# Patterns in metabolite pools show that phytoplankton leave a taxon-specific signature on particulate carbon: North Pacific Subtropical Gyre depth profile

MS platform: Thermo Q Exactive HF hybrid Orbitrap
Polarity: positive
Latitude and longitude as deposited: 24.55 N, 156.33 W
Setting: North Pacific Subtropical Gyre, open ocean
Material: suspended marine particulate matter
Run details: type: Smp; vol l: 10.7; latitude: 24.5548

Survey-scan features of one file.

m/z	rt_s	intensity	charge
107.086	76	5.3e4	-
99.081	77	3.0e5	-
296.606	77	2.8e5	2
226.093	77	2.2e5	-
138.091	77	1.9e5	-
201.147	77	1.6e5	-
139.075	77	1.2e5	-
203.076	77	8.5e4	-
183.113	77	8.0e4	-
130.557	77	7.4e4	-
131.574	77	6.5e4	-
125.108	77	6.0e4	-
119.049	77	5.7e4	-
197.154	77	5.5e4	-
111.061	77	2.1e5	-
122.569	77	2.0e5	-
283.129	77	1.5e5	-
310.140	77	1.4e5	-
283.263	77	5.9e4	-
231.875	77	5.5e4	-
178.059	77	5.3e4	-
127.050	77	1.8e5	-
136.062	78	7.2e5	-
244.658	78	5.5e4	-
275.110	78	2.0e5	-
101.080	78	5.2e4	-
119.086	79	5.2e4	-
183.100	79	7.9e4	-
215.655	79	7.2e4	-
284.207	79	5.9e5	1
122.037	79	5.0e5	-
256.176	79	2.0e5	-
143.107	79	1.2e5	-
277.105	79	9.0e4	-
304.187	79	8.7e4	-
125.096	79	8.2e4	-
260.113	79	6.6e4	-
136.062	80	5.8e5	-
124.034	80	1.5e5	-
287.110	80	8.7e4	-
268.104	80	7.1e5	1
305.121	80	3.2e5	-
290.086	80	2.2e5	-
223.108	80	1.5e5	-
201.110	80	1.2e5	-
271.227	80	5.4e4	-
311.124	80	1.4e5	-
246.055	80	6.4e4	-
231.120	81	1.1e5	-
155.994	81	6.2e4	-
352.741	81	6.1e4	-
364.118	81	5.2e4	-
116.017	81	4.5e5	-
201.147	81	2.0e5	2
216.095	81	1.7e5	-
232.155	81	1.3e5	-
211.132	81	9.2e4	-
387.272	81	7.1e4	-
150.027	81	5.5e4	-
265.177	81	5.3e4	-
136.062	82	6.0e5	-
359.182	82	1.3e5	-
129.055	82	8.4e4	-
237.124	82	2.2e5	-
179.072	82	8.0e4	-
186.028	82	5.8e4	-
284.099	82	5.3e4	-
210.082	82	2.1e5	-
265.080	82	1.2e5	-
138.028	82	5.4e4	-
127.050	83	5.7e5	-
174.064	83	2.4e5	-
311.073	83	1.4e5	-
289.126	83	1.2e5	-
182.053	83	1.1e5	-
323.038	83	8.6e4	-
279.084	83	5.2e4	-
226.137	83	7.0e4	-
243.098	83	6.8e4	-
288.142	83	2.3e5	-
178.073	83	1.3e5	-
281.840	83	1.2e5	-
266.160	83	9.1e4	-
174.527	83	6.0e4	-
256.634	84	6.1e4	-
109.029	84	6.9e5	-
123.055	84	5.7e5	-
113.024	84	5.2e5	-
129.055	84	3.7e5	-
124.040	84	2.7e5	-
115.039	84	2.3e5	-
97.029	84	1.0e5	-
237.087	84	8.3e4	-
105.070	84	6.7e4	-
214.064	84	6.7e4	-
91.028	84	5.3e4	-
110.522	85	1.2e5	-
285.145	85	2.7e5	-
466.739	85	8.5e4	2
245.150	85	5.8e4	-
